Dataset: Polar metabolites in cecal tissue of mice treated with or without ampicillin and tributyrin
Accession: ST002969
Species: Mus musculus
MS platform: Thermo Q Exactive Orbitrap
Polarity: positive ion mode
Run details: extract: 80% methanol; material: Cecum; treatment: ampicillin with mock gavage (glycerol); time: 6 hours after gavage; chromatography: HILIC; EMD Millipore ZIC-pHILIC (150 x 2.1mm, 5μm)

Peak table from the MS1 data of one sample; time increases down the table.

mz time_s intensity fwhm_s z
608.472 125 3.2e5 12 -
528.426 125 3.2e5 7 -
579.425 125 3.1e5 7 -
568.478 125 3.1e5 9 -
467.314 125 3.0e5 7 -
676.552 125 2.9e5 9 -
497.326 125 2.9e5 9 -
853.728 125 2.7e5 7 -
209.154 126 5.8e5 12 1
376.342 126 5.0e5 10 1
310.310 126 4.9e5 10 1
208.170 126 4.7e5 9 1
330.246 126 3.9e5 7 -
313.274 126 3.6e5 18 1
198.185 126 3.4e5 10 1
173.132 126 3.1e5 12 -
191.143 126 2.9e5 12 -
356.262 126 2.8e5 7 -
429.373 126 2.7e5 11 1
358.278 126 2.1e5 7 1
209.177 126 2.0e5 11 -
430.389 126 2.0e5 11 -
120.088 126 2.0e5 7 -
415.341 126 1.7e5 10 1
163.148 126 1.6e5 11 -
81.070 126 1.6e5 14 -
205.086 126 1.6e5 10 -
427.357 126 1.4e5 7 -
323.258 126 1.3e5 12 1
334.253 126 1.3e5 5 -
355.368 126 1.2e5 9 -
383.330 126 1.2e5 9 1
198.149 126 1.2e5 10 -
421.272 126 1.2e5 9 -
254.211 126 1.2e5 11 -
366.373 126 1.1e5 9 -
385.346 126 1.0e5 9 -
408.369 126 1.0e5 12 -
133.064 126 9.4e4 5 -
371.316 126 9.4e4 12 -
216.159 126 9.1e4 12 -
170.154 126 8.6e4 12 -
149.133 126 8.5e4 11 -
358.294 126 8.4e4 10 -
227.164 126 8.3e4 14 -
181.159 126 7.9e4 12 -
428.338 126 7.7e4 7 -
408.293 126 7.4e4 11 -
135.117 126 7.3e4 14 -
419.316 126 7.0e4 12 -
272.222 126 6.5e4 11 -
429.264 126 6.4e4 12 -
556.441 126 8.7e5 16 -
463.282 126 8.4e5 9 -
628.499 126 8.4e5 11 -
526.431 126 7.6e5 12 -
570.457 126 6.4e5 14 -
751.512 126 6.3e5 9 -
600.468 126 6.1e5 14 -
549.415 126 5.5e5 12 2
576.410 126 5.1e5 12 -
656.530 126 4.8e5 11 -
652.499 126 4.6e5 11 -
571.428 126 4.5e5 11 -
644.493 126 4.5e5 12 -
604.442 126 4.4e5 11 -
542.207 126 4.2e5 11 -
620.435 126 3.6e5 9 -
532.457 126 3.3e5 7 -
354.337 128 5.2e5 12 1
414.321 128 4.6e5 12 1
359.316 128 4.3e5 10 1
107.085 128 2.0e5 12 -
200.164 128 1.9e5 10 -
370.295 128 1.9e5 14 1
424.364 128 1.6e5 14 1
399.251 128 1.6e5 14 -
380.337 128 1.5e5 14 1
57.069 128 1.5e5 14 -
336.311 128 1.4e5 14 -
394.353 128 1.3e5 12 -
368.316 128 1.2e5 14 -
350.327 128 1.1e5 12 -
334.310 128 1.1e5 10 -
433.352 128 1.0e5 10 -
388.342 128 9.7e4 12 -
386.209 128 9.5e4 10 -
123.117 128 9.1e4 16 -
361.201 128 9.1e4 12 -
64.016 128 8.8e4 12 -
57.070 128 8.0e4 14 -
263.128 128 7.9e4 14 -
343.154 128 7.8e4 12 -
418.352 128 7.8e4 10 -
186.004 128 6.9e4 12 -
865.650 128 7.1e5 19 1
628.182 128 6.0e5 7 -
532.384 128 4.7e5 11 -
438.379 128 3.6e5 12 -
480.335 128 3.5e5 11 -
488.358 128 3.2e5 11 -
526.411 128 3.2e5 7 -
585.477 128 3.2e5 11 -
331.284 129 8.6e5 14 1
348.311 129 7.0e5 12 1
387.310 129 5.3e5 12 1
91.054 129 4.0e5 12 -
86.096 129 3.8e5 10 -
397.201 129 3.8e5 12 1
405.321 129 3.3e5 12 1
72.975 129 2.9e5 9 -
295.118 129 2.5e5 10 1
370.332 129 1.6e5 12 -
299.149 129 1.5e5 12 -
324.290 129 1.4e5 12 1
308.295 129 1.4e5 12 -
326.305 129 1.2e5 14 -
282.279 129 8.3e4 12 -
147.065 129 8.2e4 10 -
165.076 129 7.8e4 10 -
129.054 129 7.4e4 10 -
400.305 129 7.1e4 10 -
846.441 130 8.9e5 9 1
453.167 130 5.9e5 9 -
841.648 130 5.8e5 16 -
752.518 130 5.4e5 18 -
441.321 130 3.5e5 7 -
387.193 131 6.5e5 14 1
357.300 131 5.9e5 12 1
353.269 131 5.3e5 12 1
375.311 131 4.4e5 14 -
327.253 131 3.9e5 12 1
369.263 131 3.8e5 14 1
362.290 131 3.6e5 12 -
351.253 131 3.2e5 12 1
404.220 131 2.4e5 14 1
345.264 131 2.2e5 12 1
242.186 131 1.7e5 14 -
299.258 131 1.6e5 14 -
280.263 131 1.3e5 18 -
316.285 131 1.3e5 19 -
298.274 131 1.3e5 16 -
392.338 131 1.1e5 12 -
278.248 131 8.8e4 21 -
275.258 131 7.2e4 10 -
411.251 131 6.6e4 10 -
294.243 131 6.4e4 23 -
823.603 132 6.6e5 16 -
820.584 132 5.2e5 27 -
460.269 132 4.0e5 9 -
658.510 132 2.8e5 10 -
296.258 133 2.8e5 16 1
404.300 133 2.8e5 16 1
316.212 133 1.4e5 19 -
371.280 133 1.1e5 18 -
347.279 133 8.1e4 16 -
249.206 133 6.5e4 14 -
738.506 133 7.2e5 25 -
329.269 135 1.4e5 16 -
779.541 135 7.3e5 23 -
800.614 135 6.9e5 28 -
824.614 135 4.6e5 27 -
746.513 135 3.3e5 12 -
184.073 137 2.8e5 39 -
296.230 137 1.2e5 25 -
740.557 137 7.8e5 30 -
748.612 137 6.9e5 27 -
842.661 137 5.2e5 29 -
791.623 137 4.2e5 27 -
821.587 137 2.8e5 18 -
738.542 139 5.0e5 25 -
739.511 139 2.8e5 11 -
704.551 139 2.3e5 13 -
239.128 140 6.6e5 16 1
163.075 140 4.2e5 18 1
191.164 140 1.6e5 18 -
256.227 140 1.3e5 20 -
280.175 140 1.1e5 18 -
271.227 140 9.7e4 14 -
299.162 140 6.8e4 9 -
728.522 140 6.9e5 20 1
824.650 140 4.9e5 19 -
228.171 142 1.2e5 18 -
158.154 142 9.4e4 18 -
207.159 142 8.5e4 20 -
263.149 142 8.4e4 14 -
288.253 142 8.2e4 16 -
274.165 142 7.1e4 16 -
730.571 142 7.2e5 34 -
701.531 142 5.4e5 22 -
741.560 142 4.7e5 19 -
163.133 144 7.3e5 13 1
113.060 144 2.7e5 14 -
198.160 144 2.6e5 13 -
251.185 144 2.5e5 13 1
279.232 144 1.8e5 14 1
219.123 144 1.7e5 13 -
274.084 144 1.5e5 13 -
236.149 144 1.4e5 13 -
215.176 144 1.4e5 18 -
214.155 144 1.2e5 14 -
269.175 144 1.0e5 36 -
151.112 144 8.9e4 27 -
175.148 144 7.5e4 16 -
325.201 144 7.1e4 22 -
320.207 144 6.4e4 16 -
720.551 144 7.4e5 18 -
826.594 144 6.7e5 16 -
774.634 144 4.0e5 16 -
295.227 145 5.3e5 25 -
184.144 145 4.2e5 13 1
211.096 145 3.7e5 11 1
149.060 145 3.0e5 11 -
181.122 145 2.2e5 18 -
211.169 145 2.0e5 14 -
242.211 145 1.8e5 16 1
193.159 145 1.6e5 16 -
144.102 145 1.5e5 22 -
277.216 145 1.5e5 23 1
267.159 145 1.5e5 18 -
195.138 145 1.4e5 22 -
191.128 145 1.4e5 13 -
99.080 145 1.2e5 23 -
284.207 145 1.2e5 16 -
199.133 145 1.1e5 20 -
197.117 145 9.7e4 23 -
213.148 145 9.5e4 31 -
168.150 145 9.3e4 13 -
105.033 145 8.7e4 14 -
180.159 145 8.1e4 11 -
240.181 145 8.0e4 13 -
298.186 145 7.5e4 14 -
125.096 145 7.4e4 46 -
295.190 145 7.2e4 22 -
293.109 145 6.7e4 16 -
379.249 145 6.7e4 16 -
608.385 146 8.0e5 14 1
798.563 146 5.5e5 25 -
816.642 146 5.4e5 34 1
717.561 146 4.7e5 23 -
674.511 146 3.4e5 13 -
655.335 146 2.8e5 22 -
123.080 147 7.6e5 16 1
330.264 147 5.3e5 13 1
97.065 147 4.4e5 20 -
232.191 147 4.4e5 11 1
115.075 147 4.0e5 22 -
201.160 147 3.2e5 14 1
101.060 147 2.7e5 20 -
95.085 147 2.4e5 25 -
220.133 147 2.0e5 13 -
99.044 147 2.0e5 18 -
229.144 147 1.8e5 18 -
121.101 147 1.7e5 22 -
215.128 147 1.7e5 16 -
137.096 147 1.5e5 20 -
239.164 147 1.5e5 16 -
285.170 147 1.4e5 16 -
111.080 147 1.4e5 29 -
227.128 147 1.3e5 23 -
280.139 147 1.3e5 13 -
211.133 147 1.1e5 31 -
292.176 147 1.1e5 23 -
245.138 147 1.0e5 14 -
263.113 147 9.8e4 13 -
157.086 147 9.7e4 20 -
153.091 147 9.3e4 31 -
242.175 147 9.1e4 14 -
273.170 147 8.4e4 16 -
179.143 147 8.2e4 18 -
283.154 147 6.7e4 23 -
237.148 147 6.7e4 29 -
652.412 148 6.6e5 14 -
696.437 148 4.0e5 9 -
731.575 148 3.4e5 18 -
708.544 148 2.1e5 7 -
713.608 148 1.8e5 22 -
183.102 149 2.9e5 14 -
154.134 149 2.8e5 13 -
278.160 149 2.6e5 13 -
290.160 149 2.5e5 13 -
180.102 149 2.0e5 13 -
169.086 149 1.9e5 16 -
246.152 149 1.7e5 11 -
171.149 149 1.6e5 23 -
262.165 149 1.3e5 14 -
179.128 149 1.3e5 11 -
218.139 149 1.2e5 13 -
268.176 149 1.2e5 16 -
197.154 149 1.1e5 16 -
173.117 149 1.1e5 25 -
324.202 149 1.0e5 14 -
87.044 149 9.9e4 36 -
226.165 149 8.4e4 9 -
183.138 149 8.4e4 20 -
297.242 149 7.8e4 30 -
125.060 149 7.1e4 22 -
318.191 149 6.6e4 27 -
736.575 149 8.2e5 23 -
840.574 149 5.9e5 20 -
678.506 149 3.5e5 16 -
597.487 149 2.2e5 14 -
200.165 151 7.9e5 13 1
258.116 151 4.1e5 11 1
206.081 151 2.9e5 11 -
141.091 151 2.6e5 23 -
109.101 151 2.1e5 25 -
187.144 151 1.8e5 16 -
336.202 151 1.8e5 13 -
254.160 151 1.8e5 14 -
122.096 151 1.3e5 13 -
201.112 151 1.2e5 14 -
171.102 151 1.1e5 31 -
138.055 151 1.0e5 11 -
165.091 151 1.0e5 25 -
139.075 151 9.8e4 25 -
237.133 151 9.5e4 14 -
217.155 151 9.1e4 13 -
194.118 151 8.3e4 23 -
169.122 151 7.9e4 29 -
358.244 151 7.7e4 16 -
264.181 151 7.4e4 18 -
243.123 151 6.5e4 14 -
625.519 151 5.9e5 18 -
780.587 151 5.2e5 18 -
601.518 151 4.9e5 20 -
135.102 153 5.0e5 11 -
165.112 153 3.9e5 11 -
155.107 153 3.6e5 25 1
198.128 153 3.5e5 14 -
255.159 153 2.9e5 16 1
210.170 153 2.3e5 11 -
117.091 153 2.0e5 13 -
186.149 153 2.0e5 18 -
253.144 153 1.8e5 13 -
164.074 153 1.8e5 11 -
229.191 153 1.6e5 11 -
131.070 153 1.4e5 16 -
59.049 153 1.3e5 22 -
182.139 153 1.2e5 9 -
290.142 153 1.1e5 11 -
223.154 153 1.0e5 20 -
335.222 153 9.1e4 23 -
241.143 153 8.5e4 25 -
224.165 153 8.0e4 16 -
304.176 153 7.8e4 16 -
142.123 153 7.7e4 22 -
267.180 153 7.5e4 16 -
237.124 153 7.2e4 13 -
214.144 153 6.5e4 20 -
599.503 153 8.2e5 16 -
809.649 153 8.1e5 20 -
852.559 153 6.6e5 16 1
814.558 153 6.5e5 14 -
835.535 153 4.9e5 13 -
679.475 153 4.9e5 18 -
859.532 153 4.2e5 11 -
577.519 153 4.1e5 20 -
844.676 153 2.3e5 20 -
680.449 153 2.1e5 11 -
690.470 153 2.1e5 13 -
739.511 153 2.1e5 11 -
432.280 154 6.9e5 13 1
272.186 154 2.8e5 11 -
210.134 154 2.6e5 11 -
140.118 154 2.2e5 11 -
234.170 154 1.7e5 11 -
360.061 154 1.2e5 13 -
182.058 154 1.1e5 11 -
314.217 154 1.0e5 16 -
317.211 154 9.9e4 13 -
193.107 154 9.6e4 18 -
165.031 154 9.6e4 9 -
300.163 154 9.2e4 11 -
72.976 154 9.2e4 14 -
126.091 154 7.4e4 13 -
198.185 154 7.3e4 14 -
103.075 154 6.4e4 11 -
146.081 154 6.4e4 20 -
603.534 155 8.5e5 20 1
676.454 155 6.8e5 16 -
637.305 155 3.4e5 22 -
662.438 155 2.5e5 13 -
203.139 156 3.5e5 13 -
107.070 156 2.5e5 13 -
187.097 156 1.0e5 18 -
128.107 156 9.7e4 18 -
369.384 156 9.2e4 14 -
99.055 156 8.7e4 25 -
309.206 156 7.1e4 20 -
674.439 157 4.6e5 20 -
715.608 157 4.2e5 18 -
578.522 157 3.3e5 14 -
602.522 157 3.1e5 9 -
800.578 157 2.5e5 13 -
637.426 157 2.4e5 11 -
841.577 157 2.4e5 18 -
260.132 158 4.9e5 14 1
274.274 158 3.4e5 14 1
327.201 158 2.1e5 11 -
